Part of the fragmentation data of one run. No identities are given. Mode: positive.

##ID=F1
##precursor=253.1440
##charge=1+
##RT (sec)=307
# m/e	RA
151.1120	6
179.1067	5
189.1278	11
193.1225	15
205.0855	5
207.1382	17
217.1227	13
220.1096	8
235.1332	100
236.1365	8
253.1429	13

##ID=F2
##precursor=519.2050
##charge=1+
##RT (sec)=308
# m/e	RA
137.0604	17
145.0291	41
177.0555	100
178.0591	6
277.0871	5
295.0979	7
297.1143	8
309.1139	5
337.1085	13

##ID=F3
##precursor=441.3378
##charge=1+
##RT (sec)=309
# m/e	RA
69.0706	18
81.0706	69
95.0862	100
107.0861	19
109.1017	50
119.0861	16
121.1016	22
123.1173	44
133.1016	16
135.1172	18
137.1328	93
149.1329	16
185.1329	15
215.1435	19

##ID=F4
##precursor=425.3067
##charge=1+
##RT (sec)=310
# m/e	RA
81.0706	100
95.0862	100
105.0704	73
107.0861	80
119.0861	94
121.1016	75
133.1016	75
145.1016	59
147.1172	82
149.1329	68
159.1171	69
161.1329	78
175.1486	66
235.1335	62

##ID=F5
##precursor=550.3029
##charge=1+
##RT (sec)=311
# m/e	RA
72.0813	80
108.0810	8
120.0809	58
134.0600	13
160.0756	100
170.0598	10
171.1490	8
177.1021	7
188.0706	53
205.0971	21
219.1491	41
245.0919	14
247.1437	8
316.1658	9

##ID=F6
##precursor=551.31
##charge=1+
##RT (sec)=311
# m/e	RA
72.0814	86
120.0810	60
134.0600	14
160.0757	100
161.0792	17
170.0601	11
171.1492	8
188.0707	51
189.0740	11
205.0972	21
219.1492	38
220.1528	10
245.0919	14
316.1656	9

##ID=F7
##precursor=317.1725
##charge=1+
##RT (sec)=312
# m/e	RA
60.0451	30
81.0703	9
83.0496	7
95.0859	11
97.0652	100
98.0684	7
107.0857	7
109.0651	89
110.0686	7
121.1012	6
123.0810	8
149.1326	7
281.2264	7
317.1720	23

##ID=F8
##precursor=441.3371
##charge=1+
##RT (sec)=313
# m/e	RA
81.0705	64
95.0860	100
107.0859	28
109.1015	50
119.0857	18
121.1014	27
123.1170	39
133.1012	23
135.1170	25
137.1326	86
147.1173	18
159.1168	19
173.1327	19
215.1428	19

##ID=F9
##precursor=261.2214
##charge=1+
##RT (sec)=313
# m/e	RA
67.0550	45
79.0550	54
81.0706	76
93.0706	100
95.0862	65
107.0861	92
109.1017	33
121.1017	94
135.1172	86
145.1015	31
149.1329	64
163.1485	50
243.2114	65
261.2219	75

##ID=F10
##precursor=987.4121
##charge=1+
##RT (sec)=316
# m/e	RA
195.0638	42
213.0744	9
281.1009	100
282.1042	5
299.1117	12
367.1383	68
368.1402	5
385.1498	11
453.1757	38
471.1866	8
539.2131	16
557.2212	5
625.2502	10

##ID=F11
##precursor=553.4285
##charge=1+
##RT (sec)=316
# m/e	RA
67.0552	62
69.0708	48
81.0708	87
95.0864	100
107.0864	53
109.1019	51
119.0863	62
133.1019	47
145.1019	72
157.1021	54
159.1176	64
171.1177	58
185.1333	49
553.4311	44

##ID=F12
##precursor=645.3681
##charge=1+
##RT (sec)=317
# m/e	RA
170.9952	25
174.9906	57
185.0112	56
189.0061	100
199.0268	42
203.0216	39
211.0271	22
215.0211	24
277.0738	24
329.1206	23
330.1218	25
331.1358	36
332.1403	34
333.1365	70

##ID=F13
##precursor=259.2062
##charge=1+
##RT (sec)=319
# m/e	RA
105.0704	42
117.0704	35
119.0860	48
131.0859	36
133.1015	55
143.0857	26
145.1015	60
147.1170	39
159.1171	100
171.1171	32
173.1329	53
185.1328	40
199.1486	28
259.2062	44

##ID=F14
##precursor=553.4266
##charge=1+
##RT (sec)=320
# m/e	RA
67.0549	68
69.0706	57
81.0704	87
95.0859	100
107.0859	54
109.1015	57
119.0858	67
133.1012	57
145.1012	74
157.1013	62
159.1171	75
171.1170	69
185.1328	63
553.4288	51

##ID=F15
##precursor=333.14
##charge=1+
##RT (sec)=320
# m/e	RA
131.0005	34
140.9847	26
155.0004	22
157.0161	20
167.0007	22
169.0162	29
170.9953	26
174.9904	67
177.0211	27
185.0112	55
189.0061	100
199.0268	28
203.0215	30
315.1635	49

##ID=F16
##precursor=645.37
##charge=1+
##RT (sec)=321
# m/e	RA
170.9952	25
174.9902	59
185.0110	48
189.0058	100
199.0269	44
203.0213	52
211.0267	25
215.0207	26
263.0576	24
329.1208	26
330.1227	24
331.1362	39
332.1399	35
333.1362	80

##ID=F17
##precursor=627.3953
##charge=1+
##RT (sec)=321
# m/e	RA
189.0058	4
315.1633	86
316.1671	7
333.1740	100
334.1777	9
351.1844	19

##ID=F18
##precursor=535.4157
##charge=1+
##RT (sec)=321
# m/e	RA
67.0549	84
81.0704	90
95.0860	94
109.1015	90
169.1013	71
183.1169	96
195.1169	67
197.1327	85
209.1329	62
211.1483	63
225.1640	67
239.1792	56
517.4040	100
535.4171	68

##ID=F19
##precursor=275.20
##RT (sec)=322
# m/e	RA
67.0550	24
69.0706	25
81.0706	39
91.0549	49
93.0704	32
95.0861	33
105.0704	91
107.0860	30
119.0860	91
133.1015	100
145.1015	29
147.1171	70
159.1170	25
275.2011	78

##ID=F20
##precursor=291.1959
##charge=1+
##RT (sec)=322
# m/e	RA
55.0551	48
67.0550	47
79.0550	52
81.0706	83
91.0549	81
93.0705	42
97.1018	50
105.0703	37
107.0860	45
119.0860	100
125.0965	31
131.0857	52
145.1017	44
147.0807	72

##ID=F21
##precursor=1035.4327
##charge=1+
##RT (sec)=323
# m/e	RA
238.1231	24
260.1051	14
292.0950	100
293.0984	6

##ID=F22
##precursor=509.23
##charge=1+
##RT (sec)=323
# m/e	RA
91.0547	8
105.0338	100
106.0372	33
117.0701	38
118.0734	17
122.0603	15
123.0637	5
134.0966	8
224.1068	7
225.1106	6
238.1227	57
239.1261	61
240.1296	9

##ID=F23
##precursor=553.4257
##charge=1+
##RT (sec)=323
# m/e	RA
67.0549	52
81.0705	77
95.0861	100
105.0703	43
109.1016	55
119.0859	63
121.1015	48
133.1015	47
145.1013	52
157.1014	47
159.1171	55
171.1169	47
185.1331	48
238.1228	52

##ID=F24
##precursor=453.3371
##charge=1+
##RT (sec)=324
# m/e	RA
95.0858	82
107.0858	75
109.1014	56
119.0856	82
121.1013	68
133.1012	57
135.1169	50
145.1010	63
147.1166	44
159.1168	54
175.1480	65
187.1482	68
189.1637	83
201.1635	100

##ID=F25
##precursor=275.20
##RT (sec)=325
# m/e	RA
67.0549	25
81.0704	35
91.0547	46
93.0704	25
95.0860	28
105.0703	76
107.0859	26
119.0858	68
131.0858	24
133.1014	100
145.1013	31
147.1169	67
159.1170	28
275.2007	93

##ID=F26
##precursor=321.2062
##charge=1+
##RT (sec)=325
# m/e	RA
57.0706	21
137.0598	12
161.0597	35
163.0754	15
165.0547	19
173.0599	45
175.0754	25
177.0547	16
177.0911	21
187.0753	17
231.1384	10
249.1487	100
275.2007	10
303.1951	17

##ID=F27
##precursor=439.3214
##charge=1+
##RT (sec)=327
# m/e	RA
81.0705	46
95.0860	93
107.0861	69
109.1016	46
119.0858	49
121.1016	57
133.1013	42
135.1172	35
161.0963	100
161.1327	78
187.1483	42
189.1277	86
189.1639	42
203.1797	86

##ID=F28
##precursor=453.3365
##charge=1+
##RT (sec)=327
# m/e	RA
95.0862	57
107.0862	51
109.1018	44
119.0860	61
121.1017	58
133.1017	55
145.1018	45
147.1173	40
159.1173	54
161.1329	42
175.1487	53
187.1485	60
189.1643	77
201.1644	100

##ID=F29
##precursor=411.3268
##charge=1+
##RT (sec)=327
# m/e	RA
81.0706	57
95.0862	100
105.0705	41
107.0862	81
109.1018	62
119.0861	59
121.1018	63
133.1017	55
135.1174	41
147.1173	52
161.1330	87
163.1486	92
175.1487	97
203.1801	86

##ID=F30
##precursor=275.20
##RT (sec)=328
# m/e	RA
81.0706	40
91.0549	55
93.0706	31
95.0863	28
105.0705	92
107.0861	28
119.0861	80
131.0858	25
133.1016	100
145.1017	31
147.1173	77
159.1172	29
219.1749	34
275.2013	92

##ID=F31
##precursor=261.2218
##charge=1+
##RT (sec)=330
# m/e	RA
81.0705	73
93.0704	77
95.0861	90
107.0860	98
109.1016	55
119.0859	59
121.1015	100
133.1014	50
135.1170	79
147.1171	72
159.1170	54
175.1484	78
203.1797	71
243.2110	68

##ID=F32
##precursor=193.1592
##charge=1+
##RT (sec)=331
# m/e	RA
69.0706	33
71.0499	30
93.0705	41
95.0497	32
95.0861	33
107.0860	51
109.0653	100
109.1016	33
119.0859	45
123.1172	39
133.1015	41
135.1171	98
175.1485	82
193.1591	97

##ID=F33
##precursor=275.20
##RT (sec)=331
# m/e	RA
81.0705	45
91.0548	48
93.0704	34
95.0861	35
105.0704	92
107.0859	34
119.0859	84
131.0858	27
133.1014	100
145.1013	35
147.1170	77
159.1170	26
161.1326	23
275.2010	96

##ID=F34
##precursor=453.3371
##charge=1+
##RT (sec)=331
# m/e	RA
95.0861	100
107.0860	68
109.1016	64
119.0858	72
121.1015	78
133.1013	68
145.1013	55
147.1169	59
159.1170	54
173.1327	57
175.1485	65
187.1483	79
189.1641	87
201.1641	99

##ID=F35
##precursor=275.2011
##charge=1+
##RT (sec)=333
# m/e	RA
67.0550	49
79.0549	64
81.0705	63
91.0548	56
93.0704	90
95.0861	54
105.0703	91
107.0860	78
119.0859	97
121.1015	53
133.1014	100
147.1170	66
149.0963	57
275.2008	67

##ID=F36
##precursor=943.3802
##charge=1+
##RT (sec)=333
# m/e	RA
195.0631	43
255.0842	11
281.0998	100
282.1035	6
341.1210	11
367.1368	65
368.1402	5
427.1581	7
453.1738	34
539.2112	17
625.2479	6

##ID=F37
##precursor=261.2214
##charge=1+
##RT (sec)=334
# m/e	RA
69.0705	48
81.0704	77
93.0703	65
95.0859	88
107.0858	83
109.1015	54
121.1013	99
135.1169	74
147.1167	81
161.1325	69
173.1325	51
187.1481	60
203.1795	100
243.2108	58

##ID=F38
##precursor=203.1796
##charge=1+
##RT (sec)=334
# m/e	RA
81.0704	28
84.9602	17
93.0703	16
95.0859	55
105.0702	38
107.0858	31
109.1014	45
119.0857	43
121.1014	24
133.1012	47
145.1011	16
147.1168	83
161.1324	31
203.1795	100

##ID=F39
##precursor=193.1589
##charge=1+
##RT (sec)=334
# m/e	RA
69.0706	29
93.0703	28
95.0496	29
95.0861	21
107.0860	40
109.0652	100
109.1015	20
119.0858	32
123.1171	28
133.1014	33
135.1170	57
137.0964	21
175.1483	63
193.1590	69

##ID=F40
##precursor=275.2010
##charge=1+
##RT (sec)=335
# m/e	RA
67.0550	33
81.0705	42
91.0548	48
93.0705	40
95.0861	40
105.0704	76
107.0861	41
119.0860	92
131.0858	34
133.1015	96
145.1014	31
147.1171	67
149.0964	35
275.2012	100

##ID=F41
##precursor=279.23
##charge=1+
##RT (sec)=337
# m/e	RA
67.0549	42
69.0706	39
79.0548	6
81.0705	54
93.0703	14
95.0860	47
105.0703	6
107.0860	22
109.1016	24
111.1172	100
121.1014	14
123.1172	11
133.1014	7
135.1172	8

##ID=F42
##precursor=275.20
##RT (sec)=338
# m/e	RA
81.0705	36
91.0548	48
93.0704	33
95.0862	34
105.0704	87
107.0859	28
119.0859	81
121.1015	24
131.0859	24
133.1014	100
145.1015	29
147.1170	55
159.1170	30
275.2009	88

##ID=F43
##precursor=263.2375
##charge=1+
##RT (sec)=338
# m/e	RA
57.0707	18
67.0550	60
69.0706	20
81.0705	100
83.0861	18
93.0704	22
95.0861	95
107.0860	18
109.1016	59
121.1015	25
123.1172	24
133.1014	21
245.2265	23
263.2373	20

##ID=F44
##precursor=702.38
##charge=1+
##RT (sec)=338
# m/e	RA
347.0950	8
539.3201	100
540.3236	45
702.3766	64

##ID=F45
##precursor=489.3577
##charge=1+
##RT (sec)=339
# m/e	RA
95.0859	15
109.1014	17
121.1014	14
133.1012	16
147.1166	15
163.1481	16
177.1637	14
187.1480	24
201.1638	41
205.1589	41
347.2581	22
373.2737	14
443.3522	100
444.3559	18

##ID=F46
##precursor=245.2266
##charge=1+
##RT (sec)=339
# m/e	RA
67.0549	33
81.0705	56
93.0704	44
95.0860	66
107.0859	43
119.0859	43
121.1015	63
133.1014	77
147.1169	56
149.1326	31
161.1326	85
163.1483	40
175.1483	46
245.2267	100

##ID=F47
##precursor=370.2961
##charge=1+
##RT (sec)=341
# m/e	RA
60.0451	16
67.0549	4
68.0501	5
69.0706	4
74.0607	91
81.0705	8
93.0704	6
95.0861	8
102.0553	5
107.0859	5
116.0709	100
116.1073	5
121.1016	5
292.2630	7

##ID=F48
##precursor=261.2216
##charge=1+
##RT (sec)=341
# m/e	RA
79.0548	46
81.0704	73
93.0704	90
95.0860	75
107.0859	83
121.1014	94
133.1013	45
135.1170	69
145.1014	50
147.1169	58
161.1327	47
187.1483	44
243.2109	100
261.2214	65

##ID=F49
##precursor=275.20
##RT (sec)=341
# m/e	RA
69.0707	26
79.0550	26
81.0706	41
91.0549	40
93.0706	30
95.0863	36
105.0705	76
107.0862	29
119.0860	74
133.1016	100
145.1015	27
147.1173	56
159.1172	26
275.2014	76

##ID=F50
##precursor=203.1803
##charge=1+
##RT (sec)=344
# m/e	RA
69.0707	13
81.0707	46
93.0706	12
95.0863	46
105.0706	36
107.0862	26
109.1018	38
119.0862	38
121.1018	24
133.1017	46
147.1174	97
161.1331	28
175.1492	9
203.1802	100

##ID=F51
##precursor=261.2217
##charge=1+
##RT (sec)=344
# m/e	RA
67.0551	45
79.0551	57
81.0707	85
93.0706	100
95.0863	79
107.0862	93
121.1018	98
135.1173	83
147.1174	41
149.1329	60
161.1331	39
163.1487	50
243.2116	80
261.2223	77

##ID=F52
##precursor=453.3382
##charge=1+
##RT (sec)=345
# m/e	RA
69.0705	15
81.0705	67
95.0860	100
107.0857	17
109.1016	54
119.0856	13
121.1013	18
123.1171	52
135.1169	17
137.1327	91
145.1011	13
149.1326	16
407.3312	21
453.3401	15

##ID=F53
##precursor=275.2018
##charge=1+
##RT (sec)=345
# m/e	RA
55.0551	23
67.0550	25
79.0548	23
81.0705	35
91.0548	50
93.0704	27
95.0860	28
105.0704	83
107.0860	31
119.0859	100
131.0857	23
133.1014	79
147.1170	47
275.2011	79

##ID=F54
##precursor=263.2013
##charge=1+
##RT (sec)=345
# m/e	RA
67.0550	13
81.0706	27
93.0705	16
95.0862	91
107.0861	25
109.0654	8
109.1017	12
121.1017	27
123.0809	100
125.0965	8
133.1015	11
137.0600	13
137.0965	22
187.1485	12

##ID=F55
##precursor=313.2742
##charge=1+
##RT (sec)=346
# m/e	RA
55.0551	9
57.0343	31
57.0707	100
67.0550	15
69.0706	17
71.0862	75
81.0705	26
83.0861	21
85.1018	45
89.0603	6
95.0861	39
97.1017	12
109.1016	21
313.2747	11

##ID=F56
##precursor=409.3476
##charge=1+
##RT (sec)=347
# m/e	RA
81.0705	29
95.0860	73
107.0860	54
109.1016	42
121.1015	52
133.1014	32
147.1170	28
149.1327	59
163.1483	38
175.1484	38
177.1640	77
189.1639	32
203.1797	100
205.1590	60

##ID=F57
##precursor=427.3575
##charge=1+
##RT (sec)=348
# m/e	RA
81.0704	53
95.0859	100
107.0858	73
109.1015	76
121.1014	81
133.1013	47
135.1169	50
149.1326	53
161.1325	49
163.1482	45
175.1481	54
177.1637	55
189.1638	59
203.1795	90

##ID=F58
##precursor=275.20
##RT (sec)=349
# m/e	RA
67.0550	27
81.0706	49
91.0548	52
93.0705	36
95.0861	39
105.0704	93
107.0861	36
119.0860	81
131.0859	30
133.1015	100
145.1014	32
147.1171	69
159.1173	29
275.2012	83

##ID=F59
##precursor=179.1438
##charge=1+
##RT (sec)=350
# m/e	RA
55.0552	21
67.0551	83
79.0551	60
81.0707	100
83.0499	36
91.0550	47
93.0707	45
95.0863	89
97.0656	39
105.0706	31
119.0862	44
133.1018	30
161.1331	27
179.1437	78

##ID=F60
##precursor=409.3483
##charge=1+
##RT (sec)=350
# m/e	RA
81.0710	30
95.0866	71
107.0866	53
109.1022	46
121.1022	53
133.1022	30
135.1178	30
149.1336	57
163.1492	39
175.1493	36
177.1651	69
189.1652	31
203.1810	100
205.1603	51

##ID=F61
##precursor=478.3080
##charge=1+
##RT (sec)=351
# m/e	RA
63.9806	5
69.0708	8
128.0586	11
184.0764	5
214.1237	23
226.1237	70
227.1272	8
282.1865	100
283.1899	12
336.1725	17
354.1837	5

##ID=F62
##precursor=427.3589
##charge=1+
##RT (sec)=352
# m/e	RA
69.0708	55
95.0863	100
107.0863	64
109.1019	56
119.0861	37
121.1018	56
133.1017	36
135.1174	45
147.1173	41
161.1331	39
175.1488	43
189.1645	40
203.1804	34
205.1596	44

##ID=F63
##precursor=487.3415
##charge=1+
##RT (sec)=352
# m/e	RA
63.9817	19
80.0245	17
95.0866	26
107.0864	19
109.1022	17
121.1021	21
133.1023	20
148.0864	20
179.1057	24
263.1636	89
387.2532	47
455.3162	32
469.3336	20
487.3457	100

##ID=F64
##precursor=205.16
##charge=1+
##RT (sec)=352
# m/e	RA
69.0710	27
93.0710	25
95.0866	40
107.0866	85
119.0866	39
121.1022	84
133.1023	32
135.1178	29
145.1022	77
163.1128	99
175.1494	100
177.1650	34
187.1494	59
205.1601	67

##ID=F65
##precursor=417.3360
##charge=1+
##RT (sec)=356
# m/e	RA
69.0703	82
81.0702	62
95.0858	100
107.0856	60
109.1013	65
121.1011	71
133.1010	51
135.1167	45
147.1167	45
159.1165	46
173.0958	54
175.1115	65
269.1898	55
297.2206	48

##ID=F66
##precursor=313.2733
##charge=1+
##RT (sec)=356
# m/e	RA
55.0549	9
57.0341	28
57.0705	100
67.0548	14
69.0704	15
71.0860	73
81.0703	22
83.0859	20
85.1015	45
89.0601	7
95.0858	37
97.1014	11
109.1013	18
313.2741	13

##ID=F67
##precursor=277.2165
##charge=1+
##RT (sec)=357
# m/e	RA
67.0549	70
69.0706	61
79.0548	59
81.0341	67
81.0705	72
93.0704	100
95.0497	58
95.0860	40
105.0703	34
107.0860	61
109.1016	34
133.1014	34
151.1118	33
277.2166	48

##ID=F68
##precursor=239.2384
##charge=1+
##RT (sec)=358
# m/e	RA
55.0553	13
57.0709	100
67.0553	27
69.0709	17
71.0865	60
81.0709	33
83.0865	20
85.1022	25
95.0865	49
97.1021	7
109.1021	15

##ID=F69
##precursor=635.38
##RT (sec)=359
# m/e	RA
86.0977	38
120.0820	100
188.1451	25
216.1403	5
233.1673	10
234.1508	10
262.1461	19
301.2308	5
381.2209	20

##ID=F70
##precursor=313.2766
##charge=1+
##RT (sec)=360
# m/e	RA
55.0552	8
57.0345	26
57.0709	100
67.0552	14
69.0708	18
71.0864	65
81.0708	24
83.0864	18
85.1021	41
95.0864	38
97.1022	11
109.1019	16
123.1172	6
313.2752	11

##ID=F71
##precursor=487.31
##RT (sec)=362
# m/e	RA
95.0860	8
107.0858	5
109.1015	8
121.1015	6
133.1012	6
153.0547	100
154.0578	5
175.1487	5
187.1484	6
189.1637	5
236.1494	22
257.2271	5
317.2099	8
387.2507	15

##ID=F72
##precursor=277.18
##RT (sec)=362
# m/e	RA
67.0551	21
69.0707	19
79.0550	28
81.0706	33
93.0706	53
95.0862	21
105.0705	12
107.0862	34
109.1018	16
121.1017	25
133.1016	14
135.1173	22
137.0602	100
147.1173	14

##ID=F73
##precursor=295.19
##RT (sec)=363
# m/e	RA
67.0550	74
69.0707	86
79.0550	55
81.0342	56
81.0706	82
93.0705	89
95.0497	90
95.0862	44
105.0705	43
107.0862	72
109.1017	34
133.1016	50
137.0601	100
151.1121	98

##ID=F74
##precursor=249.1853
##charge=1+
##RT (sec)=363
# m/e	RA
69.0706	11
81.0705	22
95.0861	11
107.0860	9
109.0651	10
111.0445	17
121.1015	10
133.1014	10
137.0599	100
147.1171	13
161.0964	16
175.1121	13
203.1797	13
231.1747	8

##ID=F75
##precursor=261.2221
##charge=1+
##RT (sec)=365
# m/e	RA
81.0703	46
93.0702	57
95.0859	66
107.0858	60
109.1013	52
119.0857	52
121.1013	62
133.1012	55
135.1167	44
147.1167	78
161.1325	47
187.1481	43
203.1794	100
243.2106	61

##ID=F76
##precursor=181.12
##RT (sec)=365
# m/e	RA
93.0701	15
95.0857	13
97.0651	6
107.0856	15
111.0442	8
111.0805	8
116.9719	6
125.0596	53
135.0804	5
135.1166	19
145.1010	11
153.1270	7
163.1114	17
181.1220	100

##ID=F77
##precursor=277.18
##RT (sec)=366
# m/e	RA
67.0547	19
69.0703	16
79.0546	32
81.0702	30
93.0701	56
95.0857	26
107.0856	40
109.1012	13
119.0855	12
121.1011	38
133.1011	12
135.1166	30
137.0594	100
149.1321	14

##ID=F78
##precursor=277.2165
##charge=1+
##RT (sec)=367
# m/e	RA
67.0547	29
69.0704	22
79.0547	49
81.0703	46
93.0702	96
95.0858	41
107.0857	65
109.1013	26
121.1012	59
133.1011	20
135.1167	46
137.0595	100
147.1166	20
149.1323	23

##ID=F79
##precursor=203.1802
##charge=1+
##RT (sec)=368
# m/e	RA
69.0707	14
81.0706	32
84.9604	13
93.0705	12
95.0862	51
105.0704	33
107.0861	29
109.1017	41
119.0860	33
121.1017	21
133.1016	42
147.1172	74
161.1328	28
203.1800	100

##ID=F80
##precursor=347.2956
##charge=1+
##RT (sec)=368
# m/e	RA
69.0707	47
81.0706	60
93.0705	35
95.0862	100
105.0705	23
107.0861	65
109.1017	67
119.0859	26
121.1016	62
123.1173	25
133.1015	32
135.1171	19
147.1172	22
149.1328	20

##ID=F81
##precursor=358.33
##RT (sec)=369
# m/e	RA
60.0453	11
67.0551	9
69.0707	11
74.0609	100
81.0707	11
83.0863	10
93.0706	7
95.0862	14
97.1018	7
107.0862	7
109.1018	8
121.1018	14
135.1173	11
310.3114	6

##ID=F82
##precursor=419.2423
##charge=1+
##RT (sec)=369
# m/e	RA
69.0706	18
81.0705	100
95.0861	32
107.0861	28
109.1014	34
111.0445	19
119.0859	22
121.1015	27
133.1015	24
135.1173	23
145.1015	18
203.1042	17
239.1256	67
317.1718	44

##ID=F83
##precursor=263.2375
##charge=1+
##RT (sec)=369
# m/e	RA
67.0550	60
69.0706	19
81.0705	100
83.0861	22
93.0704	19
95.0861	94
107.0860	18
109.1016	63
121.1015	26
123.1171	26
133.1015	22
147.1170	18
245.2267	24
263.2372	25

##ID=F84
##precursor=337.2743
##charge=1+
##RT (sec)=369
# m/e	RA
55.0550	29
57.0342	31
67.0549	65
69.0705	51
81.0704	96
83.0861	41
93.0703	25
95.0860	100
97.1016	28
107.0859	25
109.1015	60
121.1014	22
123.1170	30
133.1012	15

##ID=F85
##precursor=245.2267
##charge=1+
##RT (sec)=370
# m/e	RA
67.0549	37
81.0704	56
91.0547	35
93.0704	47
95.0860	72
107.0859	43
119.0857	46
121.1014	65
133.1013	72
147.1169	56
161.1325	90
163.1482	41
175.1482	51
245.2265	100

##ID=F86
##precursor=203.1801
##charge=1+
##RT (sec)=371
# m/e	RA
63.9443	7
81.0706	21
93.0705	12
95.0862	57
105.0705	24
107.0861	29
109.1018	39
119.0860	25
121.1017	17
133.1015	27
147.1172	50
161.1329	21
175.1486	10
203.1800	100

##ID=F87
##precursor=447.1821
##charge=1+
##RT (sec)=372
# m/e	RA
95.0498	4
105.0341	100
137.0601	7
161.0601	14
163.0757	5
233.0966	6
261.0914	5
265.0870	10
265.1232	6
278.0946	4
293.1179	9
297.1130	17

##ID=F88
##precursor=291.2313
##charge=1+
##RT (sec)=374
# m/e	RA
67.0547	31
69.0703	22
79.0546	53
81.0702	60
93.0701	100
95.0857	49
105.0700	18
107.0856	75
109.1012	22
119.0854	24
121.1011	71
133.1008	20
135.1165	83
149.1321	52

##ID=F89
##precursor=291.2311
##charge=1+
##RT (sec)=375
# m/e	RA
67.0546	36
69.0703	19
79.0545	55
81.0701	53
93.0700	100
95.0856	41
107.0855	80
109.1011	22
119.0853	19
121.1009	69
133.1008	18
135.1164	83
136.1197	16
149.1320	45

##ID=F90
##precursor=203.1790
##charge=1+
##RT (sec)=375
# m/e	RA
81.0702	33
84.9599	25
93.0700	14
95.0856	54
105.0699	41
107.0855	34
109.1011	43
119.0853	42
121.1009	23
133.1008	42
145.1008	15
147.1164	79
161.1321	30
203.1789	100

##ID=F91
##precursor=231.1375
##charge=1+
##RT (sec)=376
# m/e	RA
69.0703	37
161.0592	5
175.0749	100
176.0782	6
231.1373	31

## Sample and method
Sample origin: Euphorbiaceae
Instrument: Q-Exactive Plus
Study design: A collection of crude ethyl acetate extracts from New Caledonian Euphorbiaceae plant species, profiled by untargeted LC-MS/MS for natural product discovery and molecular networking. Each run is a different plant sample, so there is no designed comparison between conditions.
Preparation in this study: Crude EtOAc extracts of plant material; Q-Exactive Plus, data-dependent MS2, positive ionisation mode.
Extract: ethyl acetate
Method: Q-Exactive Plus, ddMS2, positive mode
Material: plant crude extract
Setting: New Caledonia
Data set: New Caledonian Euphorbiaceae part1
